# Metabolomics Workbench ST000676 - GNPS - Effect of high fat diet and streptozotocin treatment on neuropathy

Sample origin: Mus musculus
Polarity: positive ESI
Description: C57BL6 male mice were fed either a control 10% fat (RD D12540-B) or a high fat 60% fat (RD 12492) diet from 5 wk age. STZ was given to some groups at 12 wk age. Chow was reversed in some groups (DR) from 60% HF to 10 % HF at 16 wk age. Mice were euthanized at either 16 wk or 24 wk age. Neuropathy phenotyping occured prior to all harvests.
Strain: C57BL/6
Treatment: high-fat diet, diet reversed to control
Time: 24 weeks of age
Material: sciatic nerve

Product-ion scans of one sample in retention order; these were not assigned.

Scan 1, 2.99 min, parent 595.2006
59.0618=23, 86.0965=2, 167.9817=5, 219.1720=2, 317.1161=77, 317.1371=10, 444.2199=4, 449.2307=5, 449.2463=12, 510.2939=70,
512.3055=4, 533.2695=2, 533.2916=4, 537.3547=2, 595.2053=100

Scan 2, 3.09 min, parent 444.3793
59.0612=40, 121.1013=1, 185.1191=3, 309.2078=3, 310.2126=4, 323.2170=1, 324.2334=4, 377.3396=1, 384.2560=6, 395.3091=2,
399.2553=1, 427.3001=1, 427.3453=1, 427.3724=4, 444.3804=100

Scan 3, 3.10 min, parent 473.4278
59.0624=100, 88.1106=31, 88.1191=11, 145.1040=4, 195.0686=5, 413.2611=13, 429.1840=4

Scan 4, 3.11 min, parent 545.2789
165.0328=3, 183.0392=12, 229.0024=22, 379.1049=10, 435.1699=100, 545.2772=55

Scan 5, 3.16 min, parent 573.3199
113.0561=1, 117.0695=1, 119.0875=6, 121.1034=1, 133.0646=2, 133.1030=3, 135.0841=1, 161.1310=22, 175.1128=2, 199.1109=1,
263.1159=1, 263.1326=4, 294.2203=1, 294.2833=1, 295.0610=1, 295.1095=3, 295.1471=1, 301.1409=1, 305.1852=3, 307.1048=3,
409.2509=1, 411.1668=3, 411.1902=3, 426.3225=4, 453.2226=3, 469.2400=1, 472.1439=3, 513.2033=1, 513.3184=3, 529.2742=1,
555.4332=2, 556.3065=9, 556.3403=2, 573.3190=100

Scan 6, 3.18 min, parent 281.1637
121.0276=3, 122.0310=6, 123.0342=4, 149.0222=57, 150.0249=81, 151.0269=100, 205.0887=5, 206.0887=11, 207.0901=21, 281.1636=24

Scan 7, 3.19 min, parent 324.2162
149.0225=100, 205.0838=42, 221.1502=2, 247.2364=3, 279.0900=4, 279.1591=94, 282.1388=6, 282.1684=2, 289.1598=3, 289.2238=3,
306.2392=4, 307.1716=3

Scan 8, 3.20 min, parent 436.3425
57.0761=3, 59.0599=15, 113.1334=4, 125.0043=2, 135.0771=4, 149.0232=100, 149.1284=9, 166.0329=7, 167.0303=11, 184.0744=5,
195.1225=16, 238.9798=12, 261.0477=30, 261.1622=6, 269.2422=19, 279.1566=25, 285.2506=6, 377.1262=7, 383.3088=11, 383.3340=20,
391.2918=96, 401.3081=11, 401.3483=34, 418.2283=15, 419.2964=6, 419.3271=54, 419.3444=12, 419.3793=12

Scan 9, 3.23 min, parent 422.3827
71.0879=1, 89.0599=1, 133.0848=3, 151.1022=2, 169.0333=1, 195.1202=9, 209.1362=3, 223.1569=2, 308.2990=4, 310.2123=2,
322.3117=2, 323.2255=12, 323.2416=3, 336.3310=2, 339.1961=4, 362.3417=5, 363.2616=4, 379.3576=4, 381.2666=3, 387.3248=2,
387.3505=3, 405.3566=56, 422.3870=100

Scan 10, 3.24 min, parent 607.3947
301.1402=100, 323.2243=99, 323.2564=3, 329.2410=61, 341.2429=2, 465.2578=2, 487.2268=5, 547.2616=7, 607.3931=74

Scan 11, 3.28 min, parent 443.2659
309.2086=43, 323.2261=100, 324.2288=2, 341.2341=5, 383.2499=28

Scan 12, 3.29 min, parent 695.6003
59.0626=3, 350.3045=12, 351.3073=100, 367.2876=2, 368.2827=3, 695.6016=39

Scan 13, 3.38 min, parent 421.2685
59.0621=3, 113.0002=11, 143.1175=2, 169.0251=54, 231.0140=2, 257.0002=5, 300.9854=1, 313.0099=1, 314.0042=2, 326.0424=4,
338.1965=2, 338.9646=3, 339.2026=5, 361.1548=4, 368.3391=4, 380.2257=2, 385.3387=2, 386.3360=36, 403.3506=3, 404.1437=2,
404.3439=19, 421.2746=100

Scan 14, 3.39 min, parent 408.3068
71.0868=3, 113.1318=3, 149.0229=100, 167.0333=15, 221.1744=4, 250.1788=4, 261.1474=4, 279.1586=12, 391.2822=83, 408.3111=8

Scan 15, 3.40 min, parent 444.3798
59.0623=24, 85.0267=1, 88.1109=2, 95.0872=1, 121.1021=2, 185.1146=6, 259.2406=1, 265.2540=1, 279.2255=1, 309.2077=1,
310.2046=2, 311.2941=6, 315.2543=1, 323.2286=3, 324.2284=17, 342.2379=1, 347.3207=2, 367.3202=1, 384.2299=1, 384.2479=4,
384.2691=1, 384.2777=1, 395.3065=2, 395.3628=1, 399.2477=4, 399.2602=1, 399.3195=2, 400.1678=1, 409.2195=1, 409.3295=1,
409.3702=2, 427.2223=1, 427.2850=1, 427.3072=1, 427.3814=10, 444.3754=100

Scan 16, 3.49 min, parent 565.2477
57.0696=1, 175.0889=1, 187.1074=1, 215.1325=3, 223.0493=8, 279.1129=8, 324.2259=2, 335.1854=2, 424.3549=3, 425.3138=3,
453.1264=8, 509.1812=34, 509.2198=7, 521.2198=6, 565.2519=100

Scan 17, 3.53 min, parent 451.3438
59.0623=24, 59.0842=2, 60.0644=5, 60.0820=6, 61.0590=2, 88.1112=1, 149.0194=1, 173.0772=4, 295.1921=2, 391.1820=4,
392.2932=3, 410.3547=1, 451.3430=100

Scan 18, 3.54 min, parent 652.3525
88.1128=13, 215.1057=1, 261.1138=3, 386.1782=1, 590.2405=2, 590.3399=2, 591.3520=1, 592.3546=2, 635.2957=3, 635.3680=4,
635.4008=2, 652.3511=100

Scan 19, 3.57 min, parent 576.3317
119.0843=20, 133.0629=5, 149.0265=3, 151.0304=3, 235.1418=3, 263.1223=5, 279.1569=4, 280.1639=4, 397.2007=17, 411.1797=7,
531.2738=100, 576.3309=100

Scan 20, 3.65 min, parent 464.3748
74.0971=26, 125.0003=2, 137.0961=1, 149.0277=1, 165.0906=16, 181.0223=2, 184.0717=2, 292.2966=3, 310.3173=1, 341.0342=1,
423.3117=1, 429.0904=2, 429.3111=1, 429.3697=14, 431.0910=1, 446.2881=1, 447.1130=1, 447.2896=11, 447.3517=1, 447.3741=1,
462.8714=1, 464.3794=100

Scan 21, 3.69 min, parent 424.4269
70.0660=6, 89.1053=1, 239.1464=15, 323.2103=4, 323.2250=5, 336.3227=6, 338.3398=11, 367.3731=5, 367.3866=3, 381.3832=27,
389.2066=3, 406.3772=1, 407.3129=8, 407.3460=6, 407.3555=2, 424.4260=100

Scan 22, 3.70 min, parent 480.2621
73.0386=2, 88.1126=100, 89.1153=42, 90.1180=5, 149.0261=3, 167.9928=24, 174.1281=3, 223.0661=5, 281.0581=3, 297.0719=4,
308.2907=3, 339.2887=61, 414.2688=6, 420.0738=2, 439.3269=3, 462.2383=5, 462.2787=2, 463.3814=6, 463.4046=8, 480.2638=83

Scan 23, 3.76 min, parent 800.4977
59.0622=3, 149.0224=5, 150.0251=2, 151.0258=1, 167.0338=2, 168.0378=1, 261.1535=1, 262.1456=2, 279.1643=1, 280.1605=1,
280.1743=1, 281.1627=1, 391.2815=15, 392.2889=23, 393.2914=14, 409.2204=1, 409.2833=1, 409.3223=2, 410.3404=1, 627.4998=1,
685.5722=1, 685.6169=6, 740.4911=1, 741.4933=1, 782.0971=1, 782.4208=1, 782.6557=1, 783.4950=1, 800.4957=100

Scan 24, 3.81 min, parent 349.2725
71.0608=3, 71.0682=1, 86.0992=2, 113.0659=1, 128.9528=1, 223.0849=1, 254.9094=1, 272.9855=2, 286.8972=1, 288.8549=1,
296.9041=3, 314.2634=1, 314.9197=3, 331.9550=1, 349.2707=100

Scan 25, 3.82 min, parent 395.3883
59.0591=6, 69.0740=4, 109.0954=4, 111.1144=1, 116.1387=9, 117.1001=2, 123.1223=1, 137.1301=6, 149.0315=7, 150.0257=5,
151.0261=17, 151.1440=2, 152.0297=11, 153.1606=7, 165.1634=6, 244.9707=3, 281.1646=7, 335.2379=8, 353.9657=6, 377.1241=6,
377.1429=10, 377.3351=2, 395.3838=100

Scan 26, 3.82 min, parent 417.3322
59.0589=6, 109.1002=5, 115.0742=5, 120.0888=5, 128.9554=16, 145.0949=4, 175.1110=8, 175.1577=8, 191.1050=28, 271.9791=3,
284.2718=11, 335.1312=51, 356.9087=9, 361.0965=24, 399.3252=19, 399.3518=40, 400.3292=26, 400.3469=6, 400.3677=6, 417.3372=100

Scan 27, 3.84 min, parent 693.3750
59.0625=2, 301.1394=29, 302.1452=41, 303.1430=17, 413.2705=59, 414.2710=100, 415.2723=89, 419.2527=2, 577.5211=6, 578.4457=3,
578.5190=71, 595.4500=2, 633.3550=2

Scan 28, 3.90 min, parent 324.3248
86.0978=2, 149.0228=67, 205.0845=29, 279.0888=3, 279.1588=57, 324.3253=100

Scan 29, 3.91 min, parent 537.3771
71.0866=3, 129.0543=17, 147.0664=8, 165.0784=3, 184.0724=2, 239.2392=13, 281.0338=2, 379.2751=3, 385.2912=77, 403.3052=100,
458.8382=3, 476.9723=3, 495.2192=3, 504.1192=3, 519.3542=8

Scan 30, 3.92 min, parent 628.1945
207.0304=5, 223.0621=22, 241.0739=3, 266.9975=13, 281.0505=16, 297.0816=8, 341.0164=15, 355.0701=84, 371.1012=100, 389.1126=3,
429.0893=12, 445.1204=27, 593.1606=7, 611.1675=7, 628.1918=95

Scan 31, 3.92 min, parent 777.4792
163.1115=4, 179.1060=8, 184.0781=2, 217.1545=4, 219.1732=39, 220.0975=2, 306.0995=2, 386.3778=1, 412.1398=1, 413.2767=1,
468.2000=2, 468.2162=2, 485.3664=1, 486.2179=2, 524.2775=15, 524.3057=1, 591.3474=1, 592.2528=8, 592.5114=1, 604.5240=4,
630.2957=3, 648.3099=8, 648.3359=23, 662.6175=4, 686.3517=1, 686.3746=4, 686.4056=1, 689.6773=1, 704.3895=14, 704.4224=3,
717.4772=1, 742.4273=2, 742.4554=3, 742.4919=1, 760.4636=2, 777.4839=100

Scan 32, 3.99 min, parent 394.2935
57.0702=2, 71.0858=2, 88.1113=2, 113.1320=2, 116.1057=4, 116.1393=5, 149.0233=30, 150.0269=39, 151.0274=44, 152.0285=20,
167.0368=6, 168.0345=9, 169.0402=11, 169.0844=2, 170.0429=4, 195.1181=10, 210.1531=4, 239.1473=2, 281.1599=7, 282.1656=10,
334.0245=2, 377.3102=5, 394.2988=100

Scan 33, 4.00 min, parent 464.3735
74.0971=36, 149.0199=2, 171.1398=1, 184.0709=2, 207.0272=1, 301.1386=1, 310.3051=4, 343.0197=1, 390.2822=2, 391.2881=1,
423.3230=3, 446.3781=1, 447.0984=5, 447.3373=3, 447.3896=1, 464.3771=100

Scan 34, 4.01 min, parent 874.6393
575.5025=29, 577.5193=19, 601.5223=23, 603.5326=5, 689.6409=100, 857.7587=4

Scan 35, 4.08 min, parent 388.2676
71.0866=3, 101.0603=6, 111.0434=13, 116.0540=3, 129.0538=41, 133.0896=3, 147.0631=15, 241.1785=13, 259.1867=20, 339.3242=2,
347.3036=2, 353.3379=2, 370.3331=3, 370.3530=3, 371.2287=13, 371.3127=100, 388.2712=53

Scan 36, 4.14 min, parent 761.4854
179.1058=3, 184.0726=2, 219.1731=70, 688.3938=4, 744.4559=12, 761.4846=100

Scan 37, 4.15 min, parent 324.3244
86.0951=1, 121.0264=2, 149.0217=43, 205.0850=17, 279.1575=34, 307.1615=1, 307.2011=2, 307.2487=2, 307.2667=1, 324.3252=100

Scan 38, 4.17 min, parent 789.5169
59.0621=1, 184.0727=7, 413.2744=1, 603.5145=1, 604.5345=12, 610.3236=1, 685.1081=1, 718.2230=1, 729.3353=1, 729.4766=1,
772.4604=1, 789.5162=100

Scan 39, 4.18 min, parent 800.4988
59.0619=3, 102.1297=2, 113.1317=1, 149.0201=7, 150.0260=3, 167.0337=3, 168.0338=1, 169.0378=1, 279.1534=3, 280.1595=2,
280.1739=1, 391.2830=23, 392.2856=36, 393.2923=16, 409.2602=1, 409.3202=1, 410.3350=2, 413.2635=5, 414.2605=4, 641.5513=2,
701.3755=1, 725.5010=1, 738.1571=1, 738.8618=1, 782.5448=1, 782.6045=1, 782.6478=2, 800.4990=100

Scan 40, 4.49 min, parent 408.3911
71.0860=4, 113.1318=3, 149.0227=100, 167.0326=15, 261.1464=3, 279.1589=12, 391.2836=74, 408.3945=8
